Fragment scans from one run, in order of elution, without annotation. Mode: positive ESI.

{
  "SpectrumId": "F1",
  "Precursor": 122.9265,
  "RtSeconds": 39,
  "mass_to_charge": [99.9849],
  "RelativeIntensity": [100]
}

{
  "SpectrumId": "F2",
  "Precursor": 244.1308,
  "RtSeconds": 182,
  "mass_to_charge": [97.9567,97.9630,97.9693,97.9755,97.9818,97.9881,98.0321,98.0384,98.0447,98.0510,98.0573,98.0636,118.9381,123.0176,136.0167,139.9107,152.0477,156.0601],
  "RelativeIntensity": [33,86,100,61,25,16,38,79,76,36,17,10,86,55,91,14,90,70]
}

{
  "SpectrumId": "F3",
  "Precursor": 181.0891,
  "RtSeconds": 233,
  "mass_to_charge": [101.9312,115.0432,115.9852,130.0686,145.0123],
  "RelativeIntensity": [98,72,37,100,78]
}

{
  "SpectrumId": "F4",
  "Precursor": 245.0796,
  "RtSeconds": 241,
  "mass_to_charge": [97.9693,97.9756,97.9818,97.9881,112.0519,113.0559,117.9428,123.0387,123.0669,125.0618,137.0929,145.0964,154.0671,168.0565,173.0161],
  "RelativeIntensity": [60,97,79,33,77,99,100,49,88,75,64,56,79,80,68]
}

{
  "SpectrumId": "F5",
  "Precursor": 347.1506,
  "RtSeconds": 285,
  "mass_to_charge": [95.0122,96.0115,96.0177,96.0240,98.0259,98.0321,98.9271,98.9334,111.0792,113.0019,116.0126,123.1092,128.0124,140.9871,157.0375,169.0542,170.1128,190.0051,200.0355,201.0789,203.0923,211.1353,217.1204,293.9388],
  "RelativeIntensity": [53,44,68,48,46,64,55,64,68,67,100,77,61,69,87,71,63,84,57,51,89,80,54,93]
}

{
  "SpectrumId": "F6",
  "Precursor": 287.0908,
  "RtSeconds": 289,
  "mass_to_charge": [119.0836,126.0796,139.0556,169.0377,181.0777,181.9676,182.0876,184.1675,223.0562,223.0847,235.8504,249.1617],
  "RelativeIntensity": [85,54,72,18,49,40,100,39,68,58,15,49]
}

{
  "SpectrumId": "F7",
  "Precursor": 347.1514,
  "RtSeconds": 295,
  "mass_to_charge": [96.0115,96.0177,98.9777,98.9840,98.9903,111.0458,116.9723,130.9683,141.0700,149.1406,157.1012,169.0542,173.0997,185.1082,186.0946,186.1292,209.1007,213.0036,230.9987,243.0343,247.0808,285.0778,291.1470,304.0641],
  "RelativeIntensity": [58,62,96,100,52,61,89,74,96,74,75,50,70,79,62,74,98,84,74,98,56,58,70,67]
}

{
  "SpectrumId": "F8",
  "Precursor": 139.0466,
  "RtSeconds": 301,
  "mass_to_charge": [124.9908],
  "RelativeIntensity": [100]
}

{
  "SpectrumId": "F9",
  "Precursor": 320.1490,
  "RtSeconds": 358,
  "mass_to_charge": [134.0535,140.0309,153.0990,165.0484,212.2257,273.1205,281.1345],
  "RelativeIntensity": [100,97,78,85,23,44,85]
}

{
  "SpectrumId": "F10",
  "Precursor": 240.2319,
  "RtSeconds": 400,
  "mass_to_charge": [97.9630,97.9693,97.9756,102.1237,108.0874,110.0574,118.0463,118.9866,128.9339,186.9707],
  "RelativeIntensity": [20,34,28,16,100,71,61,58,28,36]
}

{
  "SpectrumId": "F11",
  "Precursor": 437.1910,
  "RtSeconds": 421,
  "mass_to_charge": [113.0627,121.1021,121.1090,149.1329,151.0314,151.0392,160.0042,160.0122,160.0202,161.0906,161.0986,189.0346,207.1309,213.1242,213.1334,229.1491,229.1587,241.1370,241.1469,241.1567,252.1582,268.2303,268.2408,275.0446,275.0552,277.1447,277.1553,284.1456,296.2299,296.2409,297.1379,297.1489,307.1507,335.1430,408.2276,437.1859],
  "RelativeIntensity": [53,90,80,66,55,68,76,96,60,68,80,57,54,71,67,64,61,71,100,72,58,63,63,52,57,50,50,50,64,55,73,57,58,55,64,60]
}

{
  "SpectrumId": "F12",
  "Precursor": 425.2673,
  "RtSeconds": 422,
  "mass_to_charge": [102.1365,121.0811,166.0699,177.1000,181.0777,215.1037,219.1089,227.0484,229.0337,259.1242,261.1422,262.0770,265.1189,266.1540,275.2132,320.2324,423.0006,423.1574],
  "RelativeIntensity": [65,73,66,55,76,61,41,63,62,40,45,46,56,57,50,36,47,100]
}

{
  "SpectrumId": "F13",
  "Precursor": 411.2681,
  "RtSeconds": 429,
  "mass_to_charge": [100.0802,100.0865,119.0906,196.1116,199.0487,212.0407,223.1321,226.1688,235.1584,243.9461,246.0038,275.1289,281.1133,287.8943,301.2025,303.1346,304.2081,309.1352,409.2292],
  "RelativeIntensity": [78,71,42,70,72,93,67,97,49,47,100,63,71,50,64,57,93,89,41]
}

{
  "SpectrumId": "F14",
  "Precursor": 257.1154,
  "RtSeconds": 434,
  "mass_to_charge": [95.0741,95.0803,95.0865,95.0927,97.9504,97.9567,97.9630,97.9693,97.9756,97.9818,123.0388,123.0458,123.0529,123.0599,165.0402,165.0484,165.0565,165.0647,165.0729,176.9733,176.9817,176.9902,176.9986,177.0071,204.1799,204.1889],
  "RelativeIntensity": [19,46,46,21,16,59,100,84,36,19,50,76,57,23,43,96,97,56,24,31,74,80,40,17,26,23]
}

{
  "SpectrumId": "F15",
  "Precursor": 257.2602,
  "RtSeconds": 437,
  "mass_to_charge": [98.0384,98.0447,98.0510,98.0573,100.9717,100.9781,100.9844,100.9908,100.9972,135.1072,162.0674,181.1033,232.2166],
  "RelativeIntensity": [29,48,36,16,45,95,84,41,18,75,86,93,100]
}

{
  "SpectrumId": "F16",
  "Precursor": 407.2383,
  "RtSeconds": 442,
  "mass_to_charge": [95.0803,95.0865,101.0547,101.0610,101.0674,131.1065,135.0998,136.0686,143.0913,170.1129,199.0128,200.0176,213.0963,239.0507,259.0526,265.0465,267.0770,272.2814,288.1422,304.2192,367.1617],
  "RelativeIntensity": [58,50,50,77,59,90,65,77,100,66,67,70,74,93,66,59,100,45,67,57,43]
}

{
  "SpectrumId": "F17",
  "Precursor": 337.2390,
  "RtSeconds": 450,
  "mass_to_charge": [100.0357,100.0421,100.0484,100.0548,100.0611,102.0852,105.0714,135.8612,150.1273,162.9905,184.0900,301.0703,317.1597,331.0743],
  "RelativeIntensity": [22,62,79,54,20,33,66,91,86,59,53,74,89,100]
}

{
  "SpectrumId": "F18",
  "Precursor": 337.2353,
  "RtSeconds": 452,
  "mass_to_charge": [173.8358,199.1652,213.0129,232.0714,251.2916,255.1117,255.2537,290.1293,333.6564],
  "RelativeIntensity": [26,99,100,67,19,43,25,21,42]
}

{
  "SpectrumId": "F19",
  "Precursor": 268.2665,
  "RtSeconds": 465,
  "mass_to_charge": [135.0776,151.9930,193.0904,219.1277],
  "RelativeIntensity": [100,51,57,60]
}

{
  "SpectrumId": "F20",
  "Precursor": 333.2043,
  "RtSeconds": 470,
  "mass_to_charge": [100.0738,100.0802,100.0865,100.0929,100.0992,100.1056,100.1119,115.0160,220.9271,275.1606,281.0387,313.8881],
  "RelativeIntensity": [13,57,100,90,50,26,16,35,99,57,25,47]
}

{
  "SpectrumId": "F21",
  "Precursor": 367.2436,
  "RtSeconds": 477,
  "mass_to_charge": [105.0258,105.0649,111.0391,113.0964,120.0281,129.0276,133.0773,134.1050,159.0096,161.0986,207.1034,243.1828,268.2303,268.2720,333.1346],
  "RelativeIntensity": [68,100,49,54,79,71,51,41,45,52,88,34,49,58,71]
}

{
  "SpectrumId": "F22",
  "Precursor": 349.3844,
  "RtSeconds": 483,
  "mass_to_charge": [102.0275,103.1210,126.9654,143.0458,147.1231,171.1582,181.1034,208.1284,227.0676,259.1344,297.1489,315.1609,333.1577],
  "RelativeIntensity": [69,46,36,38,56,50,71,33,37,58,33,25,100]
}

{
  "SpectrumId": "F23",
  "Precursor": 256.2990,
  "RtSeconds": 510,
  "mass_to_charge": [97.9630,97.9693,97.9756,97.9819,116.9723,118.0739,132.9601,151.9851],
  "RelativeIntensity": [53,78,55,25,78,43,100,90]
}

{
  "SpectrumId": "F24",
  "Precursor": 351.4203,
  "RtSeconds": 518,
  "mass_to_charge": [126.0582,173.0078,205.0520,212.7812,222.0141,335.1663,335.7479],
  "RelativeIntensity": [67,62,100,19,58,25,15]
}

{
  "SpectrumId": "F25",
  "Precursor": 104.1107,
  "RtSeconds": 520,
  "mass_to_charge": [101.2335],
  "RelativeIntensity": [100]
}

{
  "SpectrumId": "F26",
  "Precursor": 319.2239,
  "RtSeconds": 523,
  "mass_to_charge": [99.0788,99.0851,99.0915,99.0978,116.0194,116.0879,207.9910,211.0708,213.1613,213.1891,262.0564,297.8391],
  "RelativeIntensity": [39,59,40,16,20,20,62,41,73,44,87,100]
}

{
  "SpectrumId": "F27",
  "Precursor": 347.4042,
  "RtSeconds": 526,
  "mass_to_charge": [149.1407,158.1138,169.1038,221.1160,235.1292,241.2258,284.2955,331.1552],
  "RelativeIntensity": [52,26,64,49,68,69,100,80]
}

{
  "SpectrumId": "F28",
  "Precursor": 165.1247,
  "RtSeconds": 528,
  "mass_to_charge": [120.0768],
  "RelativeIntensity": [100]
}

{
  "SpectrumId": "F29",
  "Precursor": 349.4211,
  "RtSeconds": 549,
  "mass_to_charge": [95.0741,95.0803,95.0865,95.0927,95.0989,98.0510,98.0573,98.0636,110.0774,140.1212,141.1078,161.0906,169.0129,190.0139,219.8899,318.2125,331.1437],
  "RelativeIntensity": [40,95,100,56,25,55,71,39,76,19,88,84,67,48,47,33,48]
}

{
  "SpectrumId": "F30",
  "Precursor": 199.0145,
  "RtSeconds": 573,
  "mass_to_charge": [95.8187,95.8249,95.8311,105.1626,105.3972,105.4298,187.3791],
  "RelativeIntensity": [29,41,27,61,56,100,22]
}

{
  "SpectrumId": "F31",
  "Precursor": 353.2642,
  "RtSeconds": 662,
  "mass_to_charge": [95.0679,95.0741,95.0803,95.0865,135.9575,141.0022,149.1329,169.8893,169.9886,183.0144,221.9668,222.0519,224.0534,225.0527,225.2433,241.8674,281.2837,349.1932],
  "RelativeIntensity": [36,84,82,44,100,59,71,51,82,97,98,84,59,97,44,49,95,57]
}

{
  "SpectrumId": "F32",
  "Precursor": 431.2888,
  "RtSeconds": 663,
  "mass_to_charge": [116.9860,121.0951,125.1400,131.1356,145.0888,149.1407,171.1333,186.9273,195.0280,255.1624,274.1922,279.2635,281.2304,297.0723,297.3351,308.2537,309.2804,311.2158,391.3139,411.3390],
  "RelativeIntensity": [59,62,56,49,89,75,95,75,51,60,38,48,55,45,41,75,71,60,100,42]
}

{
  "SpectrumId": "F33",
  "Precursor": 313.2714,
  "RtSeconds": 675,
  "mass_to_charge": [109.0603,135.1146,167.2177,246.0337],
  "RelativeIntensity": [62,92,100,79]
}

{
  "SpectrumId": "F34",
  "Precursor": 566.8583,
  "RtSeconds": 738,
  "mass_to_charge": [95.1113,99.0725,99.0788,125.1329,137.1301,243.0046,243.0145,254.1591,254.1692,254.1793,267.2535,293.1989,293.2098,293.2206,294.1894,295.2033,341.2633,341.2750,341.2868,341.2985,341.3102,364.1377,364.1498,367.2104,385.7555,385.7680,387.7665,387.7790,491.2141,493.2573,493.2714,563.4082,563.4233,563.4384,563.4534,563.4685],
  "RelativeIntensity": [42,47,60,50,44,42,44,78,77,41,42,56,86,65,42,46,53,87,100,92,66,46,44,44,62,61,42,56,44,50,47,57,77,74,74,61]
}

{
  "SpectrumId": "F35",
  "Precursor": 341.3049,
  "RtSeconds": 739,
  "mass_to_charge": [97.0536,97.0599,97.0661,97.0724,105.0323,113.0694,123.0458,211.9945,296.3503],
  "RelativeIntensity": [14,42,49,26,77,59,100,12,90]
}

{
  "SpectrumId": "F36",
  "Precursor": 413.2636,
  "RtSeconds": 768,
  "mass_to_charge": [109.0603,133.0480,158.9935,185.0996,235.1389,241.0384,269.1882,315.2398,335.0035,349.2763,383.0658,394.2972,395.3825,411.3261,411.4034],
  "RelativeIntensity": [100,46,49,60,42,43,68,51,46,57,45,51,60,64,60]
}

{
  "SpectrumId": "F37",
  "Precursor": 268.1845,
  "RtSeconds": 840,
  "mass_to_charge": [213.1335,213.1427,213.1520,227.4027],
  "RelativeIntensity": [89,100,56,89]
}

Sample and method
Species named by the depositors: Fungi
Mass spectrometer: micrOTOF
Preparation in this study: Crude extracts of fungal pure cultures analysed by UPLC-HR-ESI-MS/MS on a micrOTOF instrument.
Run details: method: UPLC-HR-ESI-MS/MS micrOTOF; setting: root endosphere of plants, Europe; material: crude extract of pure culture
Dataset: Metabolomics-based chemotaxonomy of root endophytic fungi - UPLC-HR-ESI-MS/MS dataset
